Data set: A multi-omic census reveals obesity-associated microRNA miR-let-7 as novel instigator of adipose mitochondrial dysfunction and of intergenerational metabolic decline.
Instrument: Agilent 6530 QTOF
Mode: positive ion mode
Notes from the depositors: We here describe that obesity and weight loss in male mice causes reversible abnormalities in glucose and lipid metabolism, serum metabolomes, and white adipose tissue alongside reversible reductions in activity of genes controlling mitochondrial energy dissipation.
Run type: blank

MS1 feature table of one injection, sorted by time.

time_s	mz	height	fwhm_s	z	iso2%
439	366.322	1.9e3	3	-	-
439	281.249	9.0e2	3	-	-
439	144.033	8.8e2	11	-	-
439	283.158	8.2e2	3	-	-
439	406.203	2.4e3	12	-	-
439	339.270	1.0e3	11	-	-
439	178.121	1.0e3	7	-	-
439	329.199	9.7e2	5	-	-
439	328.385	8.6e2	8	-	-
439	760.558	7.5e2	5	-	-
439	352.335	1.6e3	2	-	-
439	458.283	1.6e3	3	-	-
439	448.348	9.8e2	12	-	-
440	417.298	2.5e3	58	-	-
440	371.276	1.8e3	6	-	-
440	273.171	1.4e3	6	-	-
440	322.295	8.1e2	8	-	-
440	901.429	2.2e3	2	-	-
440	509.281	9.7e2	7	-	-
440	481.240	8.6e2	8	-	-
440	341.278	1.4e3	6	-	-
441	407.206	1.1e3	4	-	-
441	941.704	8.3e2	9	-	-
441	215.129	8.2e2	5	-	-
441	426.309	1.5e3	4	-	-
441	978.609	1.3e3	7	1	-
441	983.569	7.8e2	4	-	-
441	459.277	7.6e2	3	-	-
441	341.354	1.1e3	20	-	-
441	487.170	7.7e2	11	-	-
442	294.179	1.5e3	34	-	-
442	405.297	1.1e3	4	-	-
442	917.402	1.1e3	7	1	-
442	144.037	1.0e3	3	-	-
442	182.985	7.6e2	5	-	-
442	901.421	3.2e3	6	1	19
442	276.168	2.0e3	47	-	-
442	896.468	1.9e3	5	1	25
442	195.121	1.3e3	4	-	-
442	357.275	9.4e2	8	-	-
442	167.035	9.2e2	8	-	-
442	341.361	9.1e2	4	-	-
442	997.691	8.6e2	4	-	-
442	159.026	1.1e3	13	-	-
442	279.227	7.7e2	6	-	-
443	458.279	1.7e3	9	-	-
443	297.242	1.2e3	5	-	-
443	102.210	8.5e2	8	-	-
443	392.286	8.5e2	8	-	-
443	243.131	8.2e2	4	-	-
443	102.084	7.9e2	5	-	-
443	200.236	7.5e2	21	-	-
443	410.343	1.1e3	3	-	-
443	332.327	8.9e2	5	-	-
443	335.212	8.2e2	3	-	-
444	319.224	2.1e3	6	-	-
444	331.208	1.2e3	5	-	-
444	942.703	8.1e2	9	-	-
444	435.329	7.5e2	4	-	-
444	257.304	1.5e3	15	-	-
444	407.210	1.1e3	13	-	-
444	327.186	7.6e2	2	-	-
444	182.190	1.8e3	74	-	-
444	141.960	1.2e3	6	-	-
445	369.126	3.6e3	2	-	-
445	100.157	2.4e3	12	-	-
445	379.263	1.7e3	15	-	-
445	195.125	9.2e2	4	-	-
445	298.345	9.2e2	14	-	-
445	136.060	9.2e2	4	-	-
445	271.148	8.1e2	5	-	-
445	270.243	1.9e3	2	-	-
445	480.236	1.8e3	23	-	-
445	352.338	1.7e3	15	-	-
445	861.610	1.5e3	23	-	-
445	107.966	1.2e3	5	-	-
445	634.446	1.1e3	2	1	-
445	405.301	9.9e2	2	-	-
445	273.170	9.9e2	2	-	-
445	426.316	1.7e3	9	-	-
446	898.611	1.4e3	4	1	-
446	370.248	8.2e2	8	-	-
446	271.154	9.4e2	5	-	-
446	941.702	9.8e2	19	-	-
446	997.702	8.0e2	5	-	-
447	135.003	8.1e2	17	-	-
447	339.267	1.1e3	4	-	-
447	273.168	1.1e3	3	-	-
447	331.212	8.9e2	2	-	-
447	418.299	8.5e2	3	-	-
447	831.487	1.6e3	4	1	-
447	136.055	1.2e3	16	-	-
448	340.358	2.7e3	54	-	-
448	399.268	1.6e3	2	-	-
448	716.125	1.1e3	7	-	-
448	394.327	7.5e2	3	-	-
448	355.253	9.3e2	2	-	-
448	141.958	8.1e2	5	-	-
448	150.028	1.2e3	2	-	-
448	459.278	8.7e2	5	-	-
448	327.191	8.6e2	3	-	-
449	787.463	2.6e3	3	-	-
449	483.241	1.5e3	5	-	-
449	195.124	1.2e3	5	-	-
449	546.396	7.5e2	3	-	-
449	434.334	3.6e3	41	1	-
449	405.297	1.3e3	5	-	-
449	478.293	1.1e3	3	-	-
449	481.247	9.2e2	4	-	-
449	468.412	8.6e2	4	-	-
449	560.376	8.0e2	4	-	-
449	410.347	7.8e2	5	-	-
449	343.374	7.4e2	10	-	-
449	339.273	1.4e3	10	-	-
449	430.913	1.2e3	16	-	-
449	124.087	1.2e3	6	-	-
449	357.281	9.5e2	3	-	-
450	743.435	2.3e3	3	-	-
450	485.195	1.6e3	3	-	-
450	685.437	7.6e2	4	1	-
450	341.284	2.0e3	16	1	-
450	261.134	1.7e3	3	-	-
450	516.351	9.8e2	3	-	-
450	366.322	8.5e2	3	-	-
450	140.997	8.1e2	11	-	-
450	570.594	7.7e2	9	-	-
451	342.368	2.4e3	4	-	-
451	458.276	1.5e3	5	-	-
451	744.445	9.2e2	3	-	-
451	215.126	8.5e2	2	-	-
451	747.533	8.0e2	14	-	-
451	273.172	1.2e3	2	-	-
451	360.340	1.1e3	9	-	-
451	473.309	8.2e2	3	-	-
451	502.369	7.4e2	5	-	-
451	699.401	2.1e3	2	1	-
451	472.323	1.7e3	3	-	-
451	116.106	8.5e2	14	-	-
452	477.281	8.5e2	2	-	-
452	426.308	1.7e3	4	-	-
452	639.407	2.9e3	4	1	14
452	441.192	2.7e3	2	-	-
452	329.167	2.1e3	2	-	-
452	895.483	1.6e3	4	1	-
452	323.128	1.5e3	2	-	-
452	655.380	1.2e3	4	1	-
452	459.274	1.1e3	2	-	-
452	611.359	9.2e2	4	-	-
452	448.342	9.2e2	4	-	-
452	239.152	8.7e2	6	-	-
452	997.694	8.2e2	33	-	-
453	428.301	1.9e3	2	-	-
453	147.078	1.1e3	22	-	-
453	178.124	1.1e3	28	-	-
453	361.222	9.5e2	6	-	-
453	787.465	7.8e2	5	-	-
453	273.170	1.2e3	4	-	-
453	429.305	9.3e2	6	-	-
453	362.926	8.9e2	8	-	-
453	435.329	8.8e2	3	-	-
453	356.352	7.9e2	7	-	-
453	595.383	2.5e3	3	1	-
453	243.131	7.5e2	5	-	-
454	861.608	1.4e3	9	-	-
454	725.537	1.1e3	15	-	-
454	141.957	8.4e2	3	-	-
454	509.285	8.4e2	4	-	-
454	145.078	2.4e3	11	-	-
454	551.356	2.1e3	4	-	-
454	263.078	1.7e3	8	-	-
454	944.995	1.3e3	50	-	-
454	1036.648	1.1e3	6	-	-
454	271.156	9.0e2	6	-	-
454	141.960	8.7e2	7	-	-
454	140.995	7.9e2	9	-	-
454	405.294	1.1e3	2	-	-
455	375.250	2.8e3	3	-	-
455	463.302	2.7e3	3	1	-
455	507.330	2.2e3	4	1	-
455	459.339	1.2e3	3	-	-
455	435.331	9.3e2	5	-	-
455	326.522	9.2e2	4	-	-
455	271.151	9.0e2	3	-	-
455	815.520	7.9e2	2	-	-
455	458.344	3.3e3	4	-	-
455	502.375	3.2e3	3	1	-
455	370.297	2.2e3	3	-	-
455	485.197	1.4e3	3	-	-
455	425.361	9.4e2	4	-	-
455	274.275	9.3e2	6	-	-
455	200.236	8.1e2	9	-	-
455	414.320	2.6e3	4	-	-
455	342.373	2.2e3	29	-	-
455	424.361	1.1e3	4	-	-
455	298.349	8.6e2	6	-	-
455	468.402	8.5e2	6	-	-
456	371.292	1.2e3	2	-	-
456	407.214	9.9e2	2	-	-
456	441.462	2.1e3	3	-	-
456	360.337	1.2e3	3	-	-
